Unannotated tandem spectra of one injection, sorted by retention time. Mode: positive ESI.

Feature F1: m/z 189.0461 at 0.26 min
83.0093 45
84.0099 5
84.0808 4
85.0073 8
85.0249 11
100.0344 4
100.0754 5
101.0194 100
102.0199 12
103.0175 14
111.0146 20
119.0299 60
120.0310 6
121.0284 8
129.0137 38
131.0127 5
137.0401 28
147.0244 31
165.0354 6

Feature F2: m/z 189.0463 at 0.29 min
83.0092 44
84.0102 5
85.0066 5
85.0248 16
100.0356 4
101.0194 100
102.0201 10
103.0171 13
111.0147 16
119.0297 57
120.0310 7
121.0277 8
129.0142 28
137.0401 25
147.0239 23

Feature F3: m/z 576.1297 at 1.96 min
105.0314 6
136.0769 6
174.0224 51
180.0664 9
192.0322 44
193.0370 5
210.0435 35
218.0117 82
219.0167 8
228.0517 11
236.0224 87
237.0248 11
238.0254 5
254.0322 75
272.0459 21
309.0896 21
327.1011 40
328.1023 8
345.1091 15
353.0812 23
371.0930 9
397.0700 100
398.0742 26
399.0705 5
415.0817 87
416.0842 20
453.0233 5
510.0479 4

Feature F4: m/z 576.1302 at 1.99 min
105.0326 15
174.0214 33
180.0638 9
192.0316 43
193.0390 5
210.0429 31
218.0117 85
219.0153 8
228.0534 15
236.0225 86
237.0255 9
254.0338 83
255.0359 6
272.0459 9
309.0888 12
310.0940 8
327.1011 37
328.1033 8
345.1122 20
346.1176 6
353.0791 19
358.0630 6
371.0864 9
397.0707 100
398.0739 22
415.0812 73
416.0886 14
417.0833 5

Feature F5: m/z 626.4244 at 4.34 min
216.1328 4
227.1755 5
298.2133 6
466.2317 10
467.2365 6
541.0088 8
622.0296 5
623.0306 100
624.0340 29
626.4230 16

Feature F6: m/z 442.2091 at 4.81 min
123.0418 6
135.0808 5
137.0588 100
138.0625 7
145.0281 26
149.0595 9
151.0736 6
175.0376 5
177.0533 49
178.0577 6
179.0686 9
247.1214 4
250.1436 12
264.1451 6
267.1708 5
307.0992 5
308.0677 32
309.0681 7
319.0575 6
323.0906 8
325.1034 9
351.0843 38
352.0874 5
353.2466 7
422.1582 10
422.1935 6
439.1854 8
440.2011 11

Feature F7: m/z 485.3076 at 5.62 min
115.0360 7
146.0607 3
149.1299 3
151.0745 9
191.1053 3
275.2011 4
393.2608 64
394.2625 18
395.2617 4
443.3124 3
483.3055 11
485.3087 100

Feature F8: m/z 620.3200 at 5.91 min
230.0416 100
231.0449 13
331.9530 5
393.9695 10
413.2651 31
413.9762 6
414.2701 8
415.9740 7
455.9858 10
475.9940 9
477.9897 16
540.0048 47
541.0092 4
558.0184 15
620.3192 72

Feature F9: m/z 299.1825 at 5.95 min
88.0756 30
93.0692 28
95.0848 21
102.0929 20
106.0866 36
109.1008 18
119.0824 21
123.0788 21
131.0869 36
133.1015 44
139.0745 18
145.1017 28
155.0850 39
173.1297 22
185.1375 23
197.1345 27
199.1488 32
225.0806 19
253.1942 41
284.2949 64
299.1818 100

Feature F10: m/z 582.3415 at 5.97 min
146.0595 100
147.0631 10
162.0540 16
174.0539 47
175.0567 8
190.0479 6
192.0645 57
193.0706 7
208.0596 5
337.2491 4
355.2662 5

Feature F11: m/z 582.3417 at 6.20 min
146.0595 100
147.0623 11
174.0542 56
175.0576 7
192.0647 72
193.0680 10
245.1525 6
355.2625 60
356.2657 17

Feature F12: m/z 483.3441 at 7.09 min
121.1019 2
123.0424 5
163.1469 1
165.0893 2
173.1330 2
179.0685 2
181.0845 3
184.0705 2
193.0820 2
197.0794 2
209.0786 2
223.0923 3
237.1069 3
249.1102 2
293.1324 1
295.1541 3
307.1468 2
310.3081 6
317.2417 4
341.3035 20
342.3055 3
343.3145 2
423.2386 2
463.3104 2
465.3344 2
481.2237 2
481.3260 10
483.3433 100

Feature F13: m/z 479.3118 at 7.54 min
123.0410 5
125.0180 1
137.0571 3
175.1079 2
187.0372 8
191.1052 2
193.0857 2
207.1375 2
235.0959 1
235.1312 2
237.1071 2
249.1443 1
252.0677 1
265.1386 1
271.1131 2
277.1412 2
306.2770 1
313.2115 1
327.1935 9
349.1621 2
395.2537 14
396.2530 3
407.2390 2
461.3016 3
462.3033 2
477.3049 2
477.3488 3
479.3120 100

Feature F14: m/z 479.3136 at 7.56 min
123.0416 7
123.0805 5
123.1164 4
137.0563 3
163.0709 4
165.0521 4
165.0827 4
187.0358 3
195.0949 4
211.0890 3
221.1152 5
235.1261 5
253.1036 4
269.1333 3
271.1146 3
305.2399 3
307.1472 3
315.2270 3
327.1842 3
395.2572 11
476.3302 5
477.2807 3
477.3587 5
479.3116 100

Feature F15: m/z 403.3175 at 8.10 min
123.0416 19
124.0430 6
137.0578 9
165.0527 8
183.0581 6
195.0955 6
197.0773 16
205.1643 5
221.0803 10
253.1341 5
255.1192 11
319.1950 5
337.2075 5
401.3020 9
403.3171 100

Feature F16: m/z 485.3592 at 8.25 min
121.0614 5
123.0390 18
123.0797 6
125.0224 6
137.0574 5
177.0877 4
179.0658 4
181.0827 5
187.0358 5
197.0750 7
209.0761 9
223.0937 10
237.1076 10
238.1130 4
239.1264 4
251.1222 6
255.1213 7
267.1224 7
283.1146 7
295.1485 8
353.1915 7
431.3526 4
482.3643 10
483.2618 4
483.3209 6
483.3735 6
485.3619 100

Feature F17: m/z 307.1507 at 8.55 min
109.0282 4
218.8705 4
237.1090 5
249.1088 6
251.1223 6
305.1561 100
307.1499 17

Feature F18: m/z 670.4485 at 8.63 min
121.0626 6
123.0427 20
137.0568 13
158.9624 5
165.0514 8
179.0694 6
181.0811 15
191.0298 5
195.0998 8
197.0784 16
200.9509 5
207.0978 6
209.0759 4
223.0938 10
237.1068 10
251.0884 4
253.1001 7
265.1038 5
277.1445 5
279.1660 4
283.1188 6
295.1500 5
313.1620 9
325.1643 4
329.1545 9
667.3641 7
670.4555 100

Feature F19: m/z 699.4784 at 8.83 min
121.0640 5
123.0397 10
137.0565 8
163.0741 3
177.1105 3
179.0650 4
179.1069 4
181.0833 4
195.0990 5
197.0783 8
211.0934 3
226.9507 9
237.1089 8
237.1432 3
238.1089 3
253.1018 7
253.1379 3
267.1171 3
295.1484 6
309.1657 4
311.1458 6
329.1603 3
330.1627 4
331.1067 4
385.1808 4
651.2094 4
697.4920 5
699.4777 100

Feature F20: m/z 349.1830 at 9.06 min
181.0794 4
209.0754 4
235.1229 4
261.1885 3
291.1528 5
293.1342 7
347.1735 6
347.2097 6
347.2527 3
349.1820 100

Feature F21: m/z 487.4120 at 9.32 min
90.9776 2
123.0399 6
137.0558 3
139.0744 2
165.0514 3
181.0825 4
183.0596 2
193.0815 3
197.0775 3
209.0779 3
223.0916 2
235.1289 2
237.1057 4
255.1187 6
265.1069 2
267.1173 2
283.1176 2
284.8092 2
285.1321 2
329.1647 2
353.1794 2
485.1552 2
485.2062 2
485.2663 2
485.2975 2
485.3975 13
485.7872 2
487.4118 100

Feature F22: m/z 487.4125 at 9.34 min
90.9766 2
121.0628 3
123.0421 7
137.0560 2
158.9631 2
165.0532 3
178.0880 2
179.0653 2
181.0836 3
184.8850 2
191.0593 2
193.0832 3
195.0984 3
197.0759 3
209.0798 5
223.0960 4
235.1277 2
237.1078 3
251.1209 2
255.1215 4
267.1208 3
281.1286 2
283.1193 4
284.8123 2
339.1820 2
431.3493 2
485.3944 11
487.4107 100

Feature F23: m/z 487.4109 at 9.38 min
90.9769 3
121.0613 3
123.0402 14
125.0207 2
137.0558 4
158.9655 2
163.0687 3
181.0835 7
183.0611 3
195.0962 3
197.0779 4
209.0766 7
221.1147 3
223.0952 3
251.1222 4
253.1418 3
255.1226 3
256.1248 4
267.1190 3
281.1374 2
295.1485 3
297.1273 3
311.1414 2
319.2276 2
353.1881 3
485.2715 3
485.3973 12
487.4111 100

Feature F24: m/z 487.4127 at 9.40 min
109.0656 2
121.0617 4
123.0413 11
124.0456 3
137.0561 3
158.9604 2
165.0520 4
179.0692 5
179.1038 4
181.0830 4
184.8907 2
193.0841 4
197.0753 5
209.0785 5
210.0841 3
223.0930 4
235.1325 2
237.1121 2
239.0835 3
255.1199 5
283.1109 4
283.2584 2
431.3048 2
485.2746 2
485.3978 5
487.4113 100

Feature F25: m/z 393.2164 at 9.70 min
95.0847 28
121.0622 43
123.0414 34
158.9602 29
163.0701 24
165.0533 33
179.0682 26
181.0821 36
183.0618 25
184.8900 23
193.0800 73
195.0981 26
205.0827 35
209.0782 61
211.0913 26
221.1174 35
223.0910 44
235.0986 25
251.1207 28
263.1247 23
277.1360 29
323.1456 24
331.1513 23
333.1689 43
333.2008 44
391.1958 81
391.2443 100
391.3223 56

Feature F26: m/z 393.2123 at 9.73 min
90.9754 4
123.0402 6
164.0821 3
177.0878 4
179.0663 3
179.1017 4
184.8844 5
191.0276 3
193.0823 9
193.1174 3
205.0836 3
209.0781 9
221.1133 7
223.0934 7
223.1305 4
226.9565 3
233.1101 3
277.1370 4
291.1561 3
319.1893 3
321.2055 3
325.1597 3
333.1995 4
335.2214 4
391.1728 4
391.2126 8
391.2443 11
393.2088 100

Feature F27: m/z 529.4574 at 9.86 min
90.9768 2
123.0412 7
137.0567 2
158.9635 5
179.0676 2
179.1013 2
181.0816 3
195.0974 2
197.0782 4
200.9511 2
209.0788 2
223.0918 2
226.9492 2
237.1116 2
239.0868 1
249.1117 1
253.1030 2
253.1436 2
255.1205 2
265.1035 2
335.1834 1
339.1712 2
526.2963 1
526.8459 2
527.2814 2
527.3940 3
527.4449 17
529.4588 100

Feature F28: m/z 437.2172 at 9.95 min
123.0396 32
153.0522 9
163.0723 12
177.0875 21
179.0683 14
181.0810 22
184.8889 100
191.0663 19
193.0811 44
195.0989 11
197.0809 11
209.0774 29
221.1119 16
223.0934 15
235.0957 9
235.1307 9
237.1077 18
251.0856 14
251.1258 17
252.8757 27
253.1361 12
267.1213 15
293.1692 10
305.1420 13
379.2136 11
434.2870 11
435.2267 23
435.2703 12

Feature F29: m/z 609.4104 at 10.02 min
121.0621 2
123.0412 7
137.0573 2
163.0712 2
179.0681 2
179.1027 2
181.0821 4
193.0840 3
195.0964 3
197.0766 3
200.9514 16
209.0781 2
211.0922 2
235.0916 2
235.1274 2
237.1062 4
253.1021 2
253.1332 1
263.1258 2
293.1337 2
307.1538 2
313.1657 2
325.1631 2
329.1604 2
336.9265 2
606.4327 2
607.3101 2
609.4096 100

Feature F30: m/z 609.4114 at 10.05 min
123.0410 7
137.0556 3
138.0619 2
158.9657 2
163.0709 2
181.0834 3
193.0833 3
195.0992 4
197.0787 4
200.9516 23
209.0761 3
211.0925 2
221.1154 2
223.0928 2
235.1291 2
237.1083 5
253.1038 2
265.1093 2
291.1526 2
293.1378 2
295.1516 2
307.1472 2
313.1635 2
325.1620 2
336.9251 2
607.3190 3
607.4092 2
609.4104 100

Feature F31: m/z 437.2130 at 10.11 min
121.0621 60
123.0413 81
124.0465 26
137.0546 50
163.0720 28
165.0515 55
177.0882 39
179.0670 32
181.0835 32
184.8874 74
191.0657 39
193.0836 94
195.0992 24
197.0776 45
209.0782 100
221.1144 46
223.0903 31
235.0947 37
237.1067 34
249.1085 27
251.0903 31
253.1046 37
293.1326 23
307.1489 28
377.2271 26
435.1942 54
435.2414 28
435.2698 37

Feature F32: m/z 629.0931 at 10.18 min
121.0611 2
123.0410 7
137.0558 4
179.0688 2
179.1048 2
181.0822 5
193.0846 3
195.0987 4
197.0782 4
209.0794 4
221.1143 2
223.0961 2
226.9495 2
237.1098 3
239.1239 2
251.1230 2
253.1045 3
255.1192 3
267.1190 2
311.1464 2
313.1646 2
325.1622 2
329.1535 3
341.1585 2
571.5038 2
627.4129 2
627.5319 10
629.0941 100

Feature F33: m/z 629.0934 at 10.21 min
123.0409 7
137.0575 2
158.9668 1
181.0816 3
193.0825 1
195.1006 2
197.0771 2
200.9510 1
209.0776 2
211.0934 1
221.1127 1
235.1311 1
237.1087 3
239.1219 1
251.1235 2
253.1044 3
255.1185 1
269.1392 2
295.1517 2
311.1509 2
313.1595 1
327.1756 1
329.1577 3
369.1844 1
571.5070 2
627.4120 1
627.5325 7
629.0925 100

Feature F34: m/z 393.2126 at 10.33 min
90.9773 7
121.1000 3
123.0415 8
132.9859 3
153.0523 4
158.9627 8
163.0694 5
179.0658 5
179.1026 3
191.0672 3
193.0835 10
197.0766 4
207.0997 4
209.0789 7
221.1126 6
223.0946 7
235.0939 3
235.1320 5
259.1297 3
263.1613 3
277.1418 3
291.1517 3
333.1626 8
333.2004 3
335.1875 5
391.2061 10
391.2459 14
393.2104 100

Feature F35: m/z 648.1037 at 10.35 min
123.0401 4
124.0471 1
137.0568 2
165.0508 2
181.0824 3
193.0830 2
195.0991 2
197.0773 2
209.0779 1
211.0938 1
223.0968 1
226.9535 1
235.1284 1
237.1111 1
255.1192 4
267.1217 1
295.1500 2
311.1461 2
313.1613 2
329.1563 4
341.1535 2
385.1795 1
585.5243 3
586.5369 1
645.4258 1
645.5375 4
646.5419 1
648.1048 100

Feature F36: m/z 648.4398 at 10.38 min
123.0413 5
137.0564 1
158.9640 1
163.0706 1
179.0670 1
181.0825 2
183.0609 1
191.0707 1
193.0817 1
195.0987 1
197.0794 3
209.0766 1
211.0931 1
223.0916 1
226.9547 1
237.1090 2
251.1251 1
253.1401 1
255.1197 2
295.1504 1
313.1584 1
329.1584 2
341.1562 1
489.4337 1
645.3179 1
645.5391 3
646.5352 1
648.4403 100

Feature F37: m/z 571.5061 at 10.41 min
123.0411 11
137.0568 8
177.0879 3
181.0832 6
183.0597 4
193.0816 5
195.0992 4
197.0775 8
209.0803 3
211.0938 4
223.0925 4
226.9515 3
235.1273 3
237.1077 6
239.1262 3
251.1244 4
255.1181 5
267.1193 4
269.1370 3
271.1108 2
295.1541 5
309.1688 3
325.1626 3
329.1599 5
569.3133 11
569.3794 2
569.4897 10
571.5068 100

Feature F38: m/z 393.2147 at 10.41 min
121.0623 5
123.0405 6
158.9638 3
177.0858 3
181.0800 5
191.1051 4
193.0811 9
195.0991 3
205.0825 5
209.0775 9
221.1134 4
223.0938 9
237.1109 6
249.1084 3
263.1611 4
265.1013 3
279.1217 4
305.1725 3
305.2064 4
307.1502 4
323.1423 3
335.1398 4
335.1846 7
375.2101 3
391.2047 11
391.2415 8
391.3287 3
393.2101 100

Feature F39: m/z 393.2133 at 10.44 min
90.9759 4
123.0406 11
137.0574 6
177.0880 3
179.0661 7
191.0293 7
191.0668 4
193.0821 10
205.0859 4
209.0823 5
221.0744 4
221.1134 5
223.0959 5
223.1313 6
237.1101 7
249.1077 4
251.1243 5
261.1490 5
265.1010 4
277.1389 8
279.1549 3
333.1666 5
333.2039 4
335.1830 10
335.2159 4
391.1980 12
391.2458 11
393.2093 100

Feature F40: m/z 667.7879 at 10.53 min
123.0408 6
137.0567 3
158.9635 2
164.0804 1
181.0828 3
193.0827 3
195.0971 3
197.0792 4
209.0773 3
211.0925 2
223.0904 1
226.9521 5
235.1292 1
237.1090 4
251.1239 3
253.1023 1
255.1194 2
267.1193 1
293.1408 2
295.1473 1
311.1470 2
325.1636 2
329.1580 3
381.1868 1
648.1031 2
665.3837 1
665.4267 2
667.7878 100

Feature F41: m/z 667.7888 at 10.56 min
123.0411 3
137.0578 2
158.9626 1
177.0879 1
179.0680 1
181.0836 1
193.0835 1
195.0977 1
197.0761 2
209.0735 1
211.0923 1
226.9511 2
237.1073 1
251.1272 1
255.1182 1
267.1219 1
291.1589 1
295.1494 1
311.1489 1
323.1490 1
329.1574 1
341.1581 1
365.1937 1
369.1843 1
425.2184 1
665.3474 1
665.5316 1
667.7873 100

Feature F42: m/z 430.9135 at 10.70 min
90.9766 62
122.0353 6
123.0414 19
125.0217 8
137.0584 12
158.9625 100
179.1029 6
181.0830 24
191.0653 8
193.0795 10
195.0943 6
197.0784 23
209.0767 15
223.0977 8
226.9506 36
252.1279 6
255.1209 15
271.1200 5
277.1772 8
281.1369 7
283.1119 9
297.0897 6
297.1299 8
345.2791 7
375.2135 11
375.2548 11
429.2339 9
429.3177 15

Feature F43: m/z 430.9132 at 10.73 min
90.9772 85
123.0413 27
137.0593 14
158.9640 100
163.0724 7
177.0870 8
181.0848 24
183.0622 12
193.0816 8
197.0783 23
198.0808 8
205.0835 8
209.0770 15
211.0941 11
223.0938 20
225.0718 8
226.9502 55
255.1177 16
267.1198 8
281.1375 9
295.1118 13
297.1275 10
361.1633 7
375.2526 12
428.2337 9
429.2216 11
429.2527 15
429.3200 25

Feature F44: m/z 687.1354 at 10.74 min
123.0406 6
137.0559 3
138.0621 1
179.0683 2
181.0807 2
193.0839 3
195.0979 2
197.0791 3
211.0955 2
221.1144 2
223.0923 1
226.9540 1
237.1074 2
253.1034 3
255.1189 2
295.1519 2
313.1655 1
329.1538 3
369.1862 1
385.1819 2
387.2007 1
627.5699 2
667.4471 1
667.7817 2
685.3561 2
685.4349 8
685.5735 4
687.1357 100

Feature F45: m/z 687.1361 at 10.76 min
123.0409 3
137.0565 2
181.0825 2
193.0845 1
195.0985 2
197.0785 2
209.0764 1
221.1127 1
223.0950 1
226.9519 1
237.1098 1
253.1050 1
255.1212 1
267.1241 1
271.1125 1
311.1435 1
313.1635 1
329.1568 2
369.1847 1
385.1872 1
387.1942 1
397.1849 1
627.5705 2
684.4475 1
685.3679 2
685.4354 6
685.5717 3
687.1342 100

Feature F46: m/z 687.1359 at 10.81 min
123.0413 2
137.0574 1
179.0682 1
181.0823 1
193.0842 1
195.0977 1
197.0804 1
209.0790 1
211.0929 1
237.1105 1
251.1276 1
255.1181 1
267.1159 1
295.1483 1
311.1463 1
313.1621 1
329.1542 1
369.1893 1
385.1841 1
684.5875 1
685.3582 2
685.4355 3
685.5793 2
687.1354 100

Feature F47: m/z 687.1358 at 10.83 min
123.0410 2
137.0568 1
179.1034 1
181.0832 1
193.0833 1
195.0977 1
197.0787 1
209.0766 1
226.9527 1
237.1101 1
251.1280 1
253.1045 1
253.1428 1
255.1190 1
267.1213 1
271.1118 1
295.1512 1
329.1577 1
369.1862 1
381.1877 1
385.1818 1
627.5751 1
628.5690 1
683.6017 1
685.3478 1
685.4398 4
685.5779 2
687.1351 100

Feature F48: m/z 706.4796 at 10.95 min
103.0119 1
123.0408 4
137.0578 2
158.9640 1
179.0666 1
181.0819 2
193.0839 1
195.0993 2
197.0779 4
200.9509 2
209.0788 1
211.0920 1
226.9522 4
237.1117 1
255.1176 2
269.1360 1
271.1139 1
325.1624 1
329.1568 3
351.1769 1
369.1834 1
385.1841 1
387.1990 2
403.1942 1
686.7976 2
687.1403 2
687.4719 2
706.4824 100

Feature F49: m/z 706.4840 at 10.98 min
123.0414 2
137.0571 1
158.9641 1
163.0702 1
181.0837 2
183.0599 1
193.0801 1
195.0995 1
197.0786 1
209.0768 1
211.0944 1
223.0924 1
226.9497 3
237.1077 1
251.1241 1
255.1196 2
269.1367 1
293.1358 1
323.1512 1
329.1575 2
351.1722 1
385.1840 1
399.1985 1
403.1877 1
443.2287 1
687.1327 1
703.3493 1
706.4826 100

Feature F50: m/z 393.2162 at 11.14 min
90.9770 32
123.0409 46
163.0714 35
165.0875 38
191.0670 37
193.0845 50
197.0759 27
209.0811 34
221.1157 30
223.0928 38
235.0947 31
237.1108 36
251.1277 31
263.1606 27
277.1379 32
305.2076 24
307.1647 24
319.1852 27
323.1439 30
333.1678 36
333.2081 24
333.2489 28
335.1808 54
391.1735 55
391.2104 100
391.2435 55
391.2794 53
391.3144 28

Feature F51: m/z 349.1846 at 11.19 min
123.0415 4
123.0797 1
147.0017 1
165.0860 2
179.0679 2
181.0838 2
193.0821 3
209.0787 2
211.0912 2
221.1161 2
223.0922 1
233.1166 2
235.0924 2
237.1098 2
249.1076 1
263.1224 2
275.1227 1
289.1330 2
291.1205 2
291.1530 4
291.2341 2
293.1336 6
293.1691 3
305.1311 2
347.1785 5
347.2184 4
347.2533 2
349.1829 100

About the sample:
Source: Mus musculus
MS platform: maXis
Study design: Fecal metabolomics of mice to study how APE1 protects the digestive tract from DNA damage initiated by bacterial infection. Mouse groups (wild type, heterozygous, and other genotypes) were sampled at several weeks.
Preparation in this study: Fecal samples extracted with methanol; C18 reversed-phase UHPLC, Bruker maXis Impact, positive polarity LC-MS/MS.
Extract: methanol
Material: feces
Method: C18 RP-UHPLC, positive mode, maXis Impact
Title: SEED Mouse Fecal
